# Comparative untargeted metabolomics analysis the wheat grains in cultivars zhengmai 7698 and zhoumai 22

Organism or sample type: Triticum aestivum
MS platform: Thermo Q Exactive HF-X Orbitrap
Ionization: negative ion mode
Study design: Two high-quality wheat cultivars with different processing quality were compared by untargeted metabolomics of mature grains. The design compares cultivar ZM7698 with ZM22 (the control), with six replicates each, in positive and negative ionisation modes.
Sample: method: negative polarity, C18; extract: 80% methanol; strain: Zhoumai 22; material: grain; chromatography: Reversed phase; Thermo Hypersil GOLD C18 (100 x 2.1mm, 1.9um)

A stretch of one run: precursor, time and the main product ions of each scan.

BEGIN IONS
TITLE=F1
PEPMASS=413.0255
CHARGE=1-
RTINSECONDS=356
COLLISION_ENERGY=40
185.0039 30
190.9945 30
200.9984 38
202.9947 28
205.0109 30
209.0797 47
216.9932 100
218.9905 30
228.9935 30
240.9888 72
249.0023 35
268.9882 47
288.9953 42
309.0006 36
345.2326 31
352.9950 35
372.9983 33
393.0045 37
END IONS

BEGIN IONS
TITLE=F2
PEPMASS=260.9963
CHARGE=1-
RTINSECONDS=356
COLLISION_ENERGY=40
92.9946 13
116.9949 12
130.9918 11
152.9948 10
154.9917 45
173.0038 14
192.9924 22
194.9868 13
200.9969 24
204.9892 12
212.9995 15
217.0510 12
220.9866 32
221.0062 32
232.9829 16
240.9932 100
241.0080 26
260.9964 96
END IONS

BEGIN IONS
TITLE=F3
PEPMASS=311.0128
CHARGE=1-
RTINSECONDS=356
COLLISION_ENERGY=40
146.9602 55
174.9555 100
176.9967 9
178.9921 17
194.9895 11
202.9927 32
204.9897 11
223.0013 23
226.9931 11
230.9856 19
242.9454 9
242.9905 11
250.9940 41
262.9977 10
271.0038 30
290.9923 25
291.0177 20
301.0006 13
END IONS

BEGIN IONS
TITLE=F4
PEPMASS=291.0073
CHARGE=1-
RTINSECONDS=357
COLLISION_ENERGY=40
92.9945 18
116.9947 28
154.9937 20
161.0968 16
164.9953 13
166.9920 60
186.9985 100
202.9923 63
204.9891 69
207.0050 63
211.0030 14
223.0015 39
230.9860 49
231.0126 18
242.9905 15
250.9940 85
270.9833 22
271.0066 60
END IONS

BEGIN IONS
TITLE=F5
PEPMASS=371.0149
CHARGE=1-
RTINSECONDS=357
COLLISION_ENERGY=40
116.9954 20
140.9960 20
178.9924 40
198.9988 24
206.9870 31
214.9918 24
216.9905 39
226.9931 40
246.9995 33
262.9930 23
266.9886 30
290.9853 31
302.9892 20
310.9945 22
327.2558 28
330.9891 28
350.9955 33
371.0103 100
END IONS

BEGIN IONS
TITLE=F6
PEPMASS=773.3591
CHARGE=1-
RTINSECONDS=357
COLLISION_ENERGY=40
186.9309 31
271.9785 30
300.9891 100
606.6431 32
END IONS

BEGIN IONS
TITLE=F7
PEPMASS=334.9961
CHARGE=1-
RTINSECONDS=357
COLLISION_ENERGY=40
116.9948 33
178.9922 34
182.9872 30
186.9984 21
190.9943 55
202.9930 22
204.9891 21
211.0011 59
216.9888 21
226.9921 33
228.9893 47
231.0082 49
247.0037 22
266.9908 52
274.9930 45
294.9861 55
314.9942 71
335.0006 100
END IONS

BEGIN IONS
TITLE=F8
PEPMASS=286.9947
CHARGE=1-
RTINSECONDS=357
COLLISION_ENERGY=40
116.9948 18
140.9950 15
154.9918 42
169.1228 11
178.9924 33
182.9870 16
190.9922 18
198.9994 15
202.9937 11
206.9893 30
216.7546 14
216.9892 41
218.9868 28
226.9926 41
238.9930 17
242.9850 12
247.0018 38
266.9902 100
END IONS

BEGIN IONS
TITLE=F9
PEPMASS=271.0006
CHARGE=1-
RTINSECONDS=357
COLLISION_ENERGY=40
108.9896 17
116.9948 29
154.9938 24
164.9958 16
166.9940 27
182.9890 20
183.0081 20
186.9991 31
190.9927 35
202.9926 69
203.0135 14
204.9890 100
211.0017 50
223.0006 35
230.9901 50
231.0094 38
250.9922 83
251.0208 16
END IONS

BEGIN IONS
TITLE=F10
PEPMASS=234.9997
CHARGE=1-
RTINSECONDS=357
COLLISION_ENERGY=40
68.9953 8
92.9947 10
116.9947 22
128.9948 28
140.9948 8
151.0169 8
164.9954 8
166.9922 54
167.0122 9
175.0004 8
178.9922 7
187.0013 14
194.9875 77
195.0081 17
206.9877 19
214.9934 100
215.0128 17
235.0031 85
END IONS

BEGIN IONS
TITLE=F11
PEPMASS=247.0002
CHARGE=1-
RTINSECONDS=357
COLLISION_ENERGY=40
68.9945 6
92.9945 7
112.9846 7
113.0007 5
116.9948 3
128.9946 6
130.9916 5
140.9948 17
156.9903 3
159.0055 3
176.9972 17
178.9921 49
187.0024 4
198.9987 24
206.9871 38
207.0074 7
226.9931 49
247.0000 100
END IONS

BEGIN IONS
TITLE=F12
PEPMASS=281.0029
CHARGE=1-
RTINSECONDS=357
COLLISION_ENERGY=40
116.9947 18
128.9948 10
151.1120 20
164.9957 9
166.9919 16
176.9963 10
194.9868 17
197.0028 14
200.9965 14
204.9890 16
212.9962 13
213.1128 11
216.9912 10
221.0047 15
232.9821 19
240.9888 100
260.9996 52
281.0064 74
END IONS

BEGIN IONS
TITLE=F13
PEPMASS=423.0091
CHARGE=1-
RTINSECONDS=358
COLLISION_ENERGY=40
190.9939 16
211.0011 19
214.8084 17
214.8345 65
228.9905 14
231.0082 15
278.9858 82
298.9921 46
300.9863 23
302.9922 14
314.9920 13
319.0002 33
342.9882 17
376.2840 21
377.2935 18
382.9987 19
403.0052 26
423.0149 100
END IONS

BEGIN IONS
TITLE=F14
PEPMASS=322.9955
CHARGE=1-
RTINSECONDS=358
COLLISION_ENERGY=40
92.9947 16
154.9922 17
166.9940 16
178.9920 100
192.9893 18
198.9984 88
214.9925 43
215.1460 31
216.9891 56
219.0053 92
235.0011 27
239.0129 41
242.9859 33
262.9933 49
282.9852 20
283.0082 44
302.9981 31
303.0112 35
END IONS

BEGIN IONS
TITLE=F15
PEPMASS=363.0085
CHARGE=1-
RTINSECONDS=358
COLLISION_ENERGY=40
158.9772 21
175.0416 47
178.9946 18
190.9943 41
210.9995 23
214.9928 22
218.9872 30
226.9956 25
228.9915 17
238.9925 48
256.9825 21
258.9992 32
262.9974 18
283.0038 22
302.9935 38
322.9963 38
342.9968 34
363.0031 100
END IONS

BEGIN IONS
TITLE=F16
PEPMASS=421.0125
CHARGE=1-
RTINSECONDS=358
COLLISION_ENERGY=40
116.9963 12
146.9882 12
204.9914 11
216.9917 13
228.9925 24
248.9998 14
256.9882 20
264.9922 11
276.9944 21
292.9880 12
297.0022 21
300.9996 23
317.0071 11
340.9925 11
375.2751 100
381.0045 11
401.0006 17
421.0145 56
END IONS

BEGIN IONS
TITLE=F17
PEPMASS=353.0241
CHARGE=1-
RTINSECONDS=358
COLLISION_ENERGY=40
92.9949 29
116.9948 44
140.9950 37
161.0014 30
178.9942 36
188.9970 41
209.0030 44
216.9916 49
228.9917 100
229.0119 35
248.9954 71
264.9881 62
266.9910 42
269.0031 33
292.9901 57
312.9961 50
332.9926 42
353.0291 96
END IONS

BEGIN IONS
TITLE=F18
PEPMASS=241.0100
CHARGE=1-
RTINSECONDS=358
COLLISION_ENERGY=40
68.9945 8
92.9947 16
104.9947 16
111.0051 12
116.9944 16
132.9897 42
152.9953 30
154.9918 91
173.0034 25
173.1175 10
180.9925 30
190.9923 10
192.9914 39
193.0097 8
200.9968 44
220.9861 87
221.0058 68
241.0129 100
END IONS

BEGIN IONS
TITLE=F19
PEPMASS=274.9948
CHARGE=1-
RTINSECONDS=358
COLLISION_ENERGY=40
68.9946 13
92.9947 22
120.9896 10
140.9950 19
142.9919 17
161.0964 33
178.9924 25
190.9950 12
194.9894 10
206.9898 29
207.0083 8
210.9994 9
214.9929 41
226.9932 24
234.9833 11
235.0034 32
254.9906 100
255.0195 17
END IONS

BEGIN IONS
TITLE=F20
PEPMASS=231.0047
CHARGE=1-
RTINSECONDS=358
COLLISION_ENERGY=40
68.9946 17
116.9947 31
118.9916 6
140.9948 30
144.9896 5
154.9922 9
161.0020 6
162.9999 7
171.0059 8
182.9872 29
183.0059 8
190.9923 100
201.1492 19
202.9926 8
210.9811 27
210.9990 83
215.0360 9
231.0062 78
END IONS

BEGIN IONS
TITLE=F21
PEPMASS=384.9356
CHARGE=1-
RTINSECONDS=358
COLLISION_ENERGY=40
92.9953 6
112.9845 100
116.9961 7
180.9746 14
190.9952 6
200.9989 8
216.9926 8
221.0032 10
228.9924 6
240.9924 19
248.9601 15
260.9949 11
268.9881 7
276.9947 7
281.0039 6
324.9967 13
344.9907 12
364.9996 12
END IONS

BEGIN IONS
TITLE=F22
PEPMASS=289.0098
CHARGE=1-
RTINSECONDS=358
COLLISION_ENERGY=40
116.9946 17
154.9921 17
173.0015 14
178.9940 15
180.9921 10
182.9874 10
200.9968 26
202.9922 14
204.9911 28
209.0042 11
221.0054 16
221.0793 20
228.9890 100
240.9886 62
245.1162 21
248.9971 80
268.9868 38
269.0130 34
END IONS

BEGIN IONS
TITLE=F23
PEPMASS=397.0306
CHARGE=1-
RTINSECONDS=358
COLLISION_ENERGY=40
178.9944 39
185.0027 61
205.0109 65
212.9969 71
233.0042 100
240.9930 60
244.9875 41
248.9998 39
253.0138 72
268.9883 54
273.0226 57
288.9958 47
293.0256 39
316.9924 48
336.9984 47
356.9926 52
367.0456 50
377.0067 70
END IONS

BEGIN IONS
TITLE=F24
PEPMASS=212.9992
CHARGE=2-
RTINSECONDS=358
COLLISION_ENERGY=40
68.9945 4
99.0804 12
116.9947 10
139.1123 4
142.9923 4
144.9898 10
145.0861 65
151.1120 100
152.9947 10
164.9961 21
166.9931 5
169.1227 8
172.9864 11
173.0034 25
185.0040 4
192.9919 77
193.0099 26
212.9991 67
END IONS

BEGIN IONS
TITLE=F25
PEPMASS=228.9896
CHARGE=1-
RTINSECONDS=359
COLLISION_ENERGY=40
92.9946 29
108.9895 4
116.9947 4
118.9917 4
140.9948 14
142.9916 17
159.0075 2
161.0011 19
168.9919 7
178.9919 12
180.9915 12
181.0100 11
188.9965 27
200.9993 2
208.9860 22
209.0055 28
215.8032 5
228.9922 100
END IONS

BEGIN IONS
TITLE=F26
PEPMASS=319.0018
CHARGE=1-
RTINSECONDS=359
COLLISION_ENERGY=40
116.9947 37
166.9919 42
170.9887 24
190.9944 22
194.9871 46
202.9926 31
204.9910 20
214.9932 75
215.8454 28
218.9870 20
230.9859 29
232.9831 37
234.9997 28
238.9921 32
250.9968 32
259.0035 29
278.9912 100
298.9928 80
END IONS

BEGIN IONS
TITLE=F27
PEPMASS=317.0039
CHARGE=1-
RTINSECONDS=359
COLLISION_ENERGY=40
112.9846 100
116.9961 4
140.9967 3
164.9982 3
173.0036 4
178.9930 3
180.9746 12
188.9965 3
190.9921 7
193.0104 4
213.0171 3
228.9887 13
240.9881 4
249.0006 5
256.9883 20
268.9892 4
276.9950 16
296.9962 14
END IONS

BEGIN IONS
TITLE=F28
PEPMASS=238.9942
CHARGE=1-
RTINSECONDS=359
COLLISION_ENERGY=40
102.9557 10
104.9948 7
140.9948 12
142.9918 8
152.9948 8
154.9918 7
168.9927 8
170.9886 40
171.0067 9
171.1019 8
178.9926 29
190.9924 43
198.9833 12
199.0017 22
218.9897 52
219.0087 20
221.0819 7
238.9967 100
END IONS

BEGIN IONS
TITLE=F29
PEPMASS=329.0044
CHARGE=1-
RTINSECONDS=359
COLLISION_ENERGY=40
116.9960 11
194.9891 12
200.9986 16
202.9924 24
216.9919 13
217.0505 19
218.9897 11
221.0039 15
224.9997 11
228.9942 13
240.9886 80
248.9961 22
260.9985 16
268.9886 76
288.9956 65
300.9815 17
308.9972 53
329.0007 100
END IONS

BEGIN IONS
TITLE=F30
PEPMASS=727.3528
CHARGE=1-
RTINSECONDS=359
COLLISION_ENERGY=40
57.0336 59
59.0130 100
236.2905 37
300.9723 85
301.0109 86
310.0079 39
388.1756 41
583.3148 46
625.3358 50
645.3713 42
END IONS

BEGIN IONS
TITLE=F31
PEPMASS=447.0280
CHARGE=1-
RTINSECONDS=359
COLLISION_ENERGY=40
146.9604 47
174.9556 100
178.9935 13
182.9895 14
190.9940 15
214.9932 35
234.9994 33
242.9444 37
242.9867 33
255.0079 15
260.9970 13
262.9927 47
283.0003 44
300.9930 28
303.0108 33
323.0173 34
343.0244 13
427.0086 25
END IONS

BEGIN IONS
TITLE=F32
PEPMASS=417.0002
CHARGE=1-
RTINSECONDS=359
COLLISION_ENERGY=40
116.9957 54
128.9968 73
145.0875 53
178.9943 59
216.9917 76
228.9926 71
233.0067 62
244.9879 64
248.9993 60
252.9920 100
272.9953 91
288.9955 58
293.0054 74
300.9994 69
337.0005 68
356.9953 65
377.0033 96
397.0044 75
END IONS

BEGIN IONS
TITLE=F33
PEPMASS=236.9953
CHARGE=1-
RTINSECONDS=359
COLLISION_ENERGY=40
92.9945 3
128.9949 3
140.9945 3
142.9912 4
149.0963 7
156.9920 2
166.9919 6
168.9923 3
170.9868 8
176.9960 8
188.9969 6
197.0049 12
216.9557 3
216.9669 4
216.9890 100
236.9962 91
END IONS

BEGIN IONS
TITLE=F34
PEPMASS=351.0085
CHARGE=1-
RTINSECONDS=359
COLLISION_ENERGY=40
140.9952 29
170.9875 20
178.9922 73
197.0032 22
198.9982 48
206.9874 60
214.9926 23
216.9892 35
226.9934 83
242.9910 19
244.9833 28
247.0001 100
262.9978 18
267.0099 51
290.9929 55
302.9923 16
310.9979 36
331.0028 49
END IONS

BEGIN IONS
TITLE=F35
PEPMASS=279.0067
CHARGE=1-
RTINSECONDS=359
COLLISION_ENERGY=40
68.9946 27
92.9947 21
112.9846 27
116.9947 26
130.9918 30
132.9897 29
145.0072 28
182.9892 18
190.9923 74
192.9897 21
209.0035 26
211.0017 32
218.9870 77
230.9904 22
231.0115 21
238.9937 100
250.9936 17
259.0019 85
END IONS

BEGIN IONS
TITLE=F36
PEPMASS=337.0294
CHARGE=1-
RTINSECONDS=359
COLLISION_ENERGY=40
116.9948 37
166.9919 43
173.0018 51
190.9931 32
193.0078 66
202.9930 31
204.9891 72
213.0149 56
228.9892 60
232.9837 100
240.9886 42
249.0005 33
252.9893 57
256.9882 54
268.9886 58
276.9955 55
296.9989 47
316.9941 67
END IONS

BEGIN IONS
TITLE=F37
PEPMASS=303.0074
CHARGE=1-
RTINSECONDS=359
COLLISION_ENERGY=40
92.9947 21
166.9937 27
178.9940 37
194.9891 27
198.9988 26
202.9926 25
214.9951 51
216.9892 100
219.0079 20
223.0013 31
235.0014 41
242.9904 29
243.0139 22
254.9904 31
262.9978 55
282.9855 85
283.0127 31
284.9740 31
END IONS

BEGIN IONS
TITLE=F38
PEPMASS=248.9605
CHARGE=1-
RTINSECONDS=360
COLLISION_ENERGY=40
92.9947 4
112.9845 100
116.9946 17
135.0049 3
140.9948 5
154.9916 6
161.0010 7
164.9960 4
178.9921 15
180.9724 4
180.9904 4
181.0500 9
182.9869 12
188.9963 11
198.9986 6
200.9965 7
209.0030 12
228.9888 86
END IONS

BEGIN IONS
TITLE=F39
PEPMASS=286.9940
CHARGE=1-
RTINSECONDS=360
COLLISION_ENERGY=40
116.9946 12
140.9949 11
154.9919 16
169.1230 7
170.9886 8
178.9923 26
182.9888 6
190.9922 12
198.9996 9
202.9949 9
206.9896 21
216.9891 35
218.9868 18
226.9927 36
238.9966 11
247.0012 39
266.9907 100
286.9926 73
END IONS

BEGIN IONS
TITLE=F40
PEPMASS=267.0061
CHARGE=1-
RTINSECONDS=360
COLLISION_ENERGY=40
92.9945 12
97.0284 14
116.9946 33
120.9894 12
128.9952 19
140.9949 38
176.9959 12
178.9921 88
190.9925 19
199.0012 36
206.9874 78
207.0078 13
216.9891 98
218.9899 30
223.1336 56
226.9933 100
238.9936 20
247.0016 95
END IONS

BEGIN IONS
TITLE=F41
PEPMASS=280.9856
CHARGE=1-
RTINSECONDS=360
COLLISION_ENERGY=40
116.9946 13
144.9895 8
151.1120 12
164.9956 8
166.9919 15
185.0015 7
194.9870 15
197.0023 8
200.9967 10
204.9890 14
212.9962 11
216.9914 8
219.1750 25
221.0040 15
232.9823 22
240.9886 100
260.9990 49
263.1650 15
END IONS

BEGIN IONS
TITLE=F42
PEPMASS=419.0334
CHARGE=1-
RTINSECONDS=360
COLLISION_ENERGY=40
154.9929 22
178.9936 24
214.9921 74
216.9918 32
228.9892 44
234.9986 96
247.0024 24
255.0064 100
266.9852 52
275.0131 74
294.9815 57
295.0155 43
300.9872 51
314.9922 51
315.0276 24
373.2654 31
378.9990 27
398.9969 27
END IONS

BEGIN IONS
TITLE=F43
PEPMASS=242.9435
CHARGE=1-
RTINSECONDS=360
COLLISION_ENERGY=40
92.9945 31
116.9945 18
118.9651 14
128.9948 18
146.9601 69
154.9920 8
156.9898 10
166.9918 20
174.9553 100
182.9895 15
183.0081 10
194.9871 36
202.9924 66
203.0131 11
214.9922 8
222.9830 19
223.0022 57
223.0205 9
END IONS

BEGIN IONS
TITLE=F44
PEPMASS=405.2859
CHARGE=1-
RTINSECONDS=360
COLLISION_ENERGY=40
59.0129 7
173.0032 6
190.9946 8
211.0016 6
231.0074 6
240.9893 100
254.9894 7
260.9956 69
276.9945 9
281.0029 57
301.0125 32
304.9909 9
321.0172 9
324.9978 15
344.9908 14
359.2855 8
364.9992 14
385.0027 18
END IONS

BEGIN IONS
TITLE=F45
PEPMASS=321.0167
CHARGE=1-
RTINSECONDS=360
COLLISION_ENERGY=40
92.9945 17
116.9948 17
194.9870 18
197.0031 22
212.9966 22
214.9930 18
216.2402 24
216.9919 45
233.0072 18
236.9954 30
240.9891 100
252.9881 59
254.9899 21
260.9979 60
272.9969 21
280.9889 30
281.0085 40
300.9968 52
END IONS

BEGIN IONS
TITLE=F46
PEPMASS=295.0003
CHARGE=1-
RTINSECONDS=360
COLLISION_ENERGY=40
140.9947 25
158.9775 23
178.9920 42
190.9942 14
206.9893 45
214.9923 33
216.9889 15
226.9921 44
228.9883 32
230.9854 67
234.9835 26
235.0049 38
246.9999 22
254.9901 100
255.0179 27
266.9856 34
274.9983 72
295.0045 100
END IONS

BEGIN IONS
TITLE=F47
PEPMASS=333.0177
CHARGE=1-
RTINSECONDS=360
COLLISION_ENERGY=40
140.9946 49
161.0014 41
178.9944 54
188.9966 61
206.9898 38
209.0026 74
216.9887 67
226.9928 39
228.9872 39
229.0107 86
244.9873 56
252.9936 91
264.9883 79
266.9858 41
273.0024 85
292.9893 100
293.0174 44
312.9995 86
END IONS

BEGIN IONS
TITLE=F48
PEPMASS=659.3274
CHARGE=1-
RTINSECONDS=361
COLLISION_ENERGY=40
59.0130 13
94.0499 9
113.1034 8
119.0045 10
127.0009 9
184.8264 12
214.2212 100
214.2473 32
300.9945 44
484.7262 9
487.3351 12
643.2449 9
END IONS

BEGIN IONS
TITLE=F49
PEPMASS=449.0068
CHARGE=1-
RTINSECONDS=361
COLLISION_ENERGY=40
59.0131 19
128.9976 25
190.9948 23
216.1127 33
216.1393 79
218.9894 20
228.9907 22
240.9931 40
245.0855 27
264.9915 28
276.9942 20
278.9873 19
284.9993 23
304.9994 24
369.0028 23
409.0037 32
429.0092 34
449.0128 100
END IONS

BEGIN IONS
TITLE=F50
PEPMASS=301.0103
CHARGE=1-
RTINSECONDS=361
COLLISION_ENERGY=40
116.9944 24
128.9946 15
132.9895 16
166.9918 25
194.9872 20
197.0025 25
204.9888 24
212.9966 15
214.9921 13
216.9895 22
221.0037 13
232.9824 56
240.9886 100
252.9885 35
260.9762 15
261.0006 55
280.9850 74
281.0064 32
END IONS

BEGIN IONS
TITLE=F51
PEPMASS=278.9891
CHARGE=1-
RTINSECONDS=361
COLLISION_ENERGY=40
68.9946 9
92.9947 12
112.9845 12
116.9946 16
130.9916 25
132.9897 15
145.0072 15
190.9922 35
192.9891 11
209.0032 10
211.0006 18
218.9870 39
230.9899 14
231.0125 10
238.9938 54
250.9937 9
259.0027 40
278.9908 100
END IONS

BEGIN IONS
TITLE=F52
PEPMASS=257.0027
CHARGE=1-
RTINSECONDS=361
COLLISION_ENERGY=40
92.9945 8
140.9948 21
142.9917 9
152.9971 5
161.0014 9
168.9917 10
170.9888 10
176.9952 12
178.9945 6
180.9915 8
188.9965 28
190.9920 16
192.9910 7
197.0044 14
209.0052 17
216.9892 100
228.9889 25
236.9956 55
END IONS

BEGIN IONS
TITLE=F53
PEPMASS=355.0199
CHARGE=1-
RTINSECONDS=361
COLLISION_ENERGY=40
140.9968 16
190.9923 75
204.9893 33
210.9986 100
226.9960 17
228.9887 26
231.0055 96
247.0018 17
251.0132 50
254.9918 17
266.9915 22
271.0213 25
274.9941 34
294.9871 23
295.0112 20
314.9957 29
335.0021 27
355.0182 51
END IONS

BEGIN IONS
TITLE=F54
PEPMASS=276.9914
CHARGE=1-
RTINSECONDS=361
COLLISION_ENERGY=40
92.9946 12
140.9948 28
161.0032 10
168.9920 10
178.9917 11
188.9964 22
190.9924 20
192.9890 72
209.0032 22
209.0789 13
212.9980 13
216.9893 53
228.9887 52
236.9954 42
256.9879 72
257.0147 20
262.0846 12
276.9951 100
END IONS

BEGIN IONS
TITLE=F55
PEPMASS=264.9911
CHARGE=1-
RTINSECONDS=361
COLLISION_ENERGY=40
68.9946 40
96.9589 6
112.9845 60
128.9947 9
156.9904 5
166.9920 5
176.9960 12
178.9919 35
194.9873 9
197.0023 11
204.9934 10
205.0112 6
216.0166 7
216.9890 63
224.9964 15
244.9877 55
245.0143 10
264.9948 100
END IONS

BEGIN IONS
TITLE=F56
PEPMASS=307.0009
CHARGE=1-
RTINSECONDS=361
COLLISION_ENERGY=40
92.9947 12
102.9556 16
116.9946 12
134.0363 54
152.9956 16
160.0158 23
173.0024 22
175.0393 59
190.9948 18
193.0500 44
216.9889 52
218.9868 24
226.9922 19
238.9922 18
240.9885 14
247.0031 23
266.9911 100
286.9991 41
END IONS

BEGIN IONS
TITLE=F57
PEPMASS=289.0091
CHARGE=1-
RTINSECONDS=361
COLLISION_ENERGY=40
116.9945 14
153.1276 22
154.9917 15
178.9920 16
180.9922 12
197.1178 40
200.9966 26
202.9946 14
204.9916 26
209.0031 15
215.1051 21
215.1313 59
221.0058 20
228.9885 100
240.9886 59
248.9967 85
268.9879 49
269.0135 26
END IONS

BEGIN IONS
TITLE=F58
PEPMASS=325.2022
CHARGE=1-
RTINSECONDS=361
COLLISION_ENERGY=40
68.9946 21
92.9947 19
112.9844 20
128.9958 50
170.9869 29
178.9923 18
190.9923 31
192.9893 18
216.9928 28
228.9883 27
240.9928 18
256.9882 45
264.9942 77
285.0001 42
289.1803 26
304.9922 58
307.1913 18
325.2032 100
END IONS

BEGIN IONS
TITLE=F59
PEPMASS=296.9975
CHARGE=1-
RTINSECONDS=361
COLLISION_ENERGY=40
68.9946 72
112.9845 100
132.9904 7
140.9946 10
162.9983 7
178.9924 9
188.9983 9
190.9922 17
209.0028 12
216.9940 9
226.9938 9
228.9887 47
236.9959 13
248.9969 17
256.9880 65
257.0133 6
276.9947 51
297.0017 85
END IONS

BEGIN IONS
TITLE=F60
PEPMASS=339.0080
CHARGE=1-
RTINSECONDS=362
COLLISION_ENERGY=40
92.9945 15
102.9991 16
116.9945 22
164.9961 18
166.9943 23
185.0028 15
186.9983 24
202.9927 22
213.9394 39
214.9934 23
230.9905 21
248.9960 17
250.9974 24
278.9918 72
290.9918 23
298.9930 61
319.0018 39
339.0098 100
END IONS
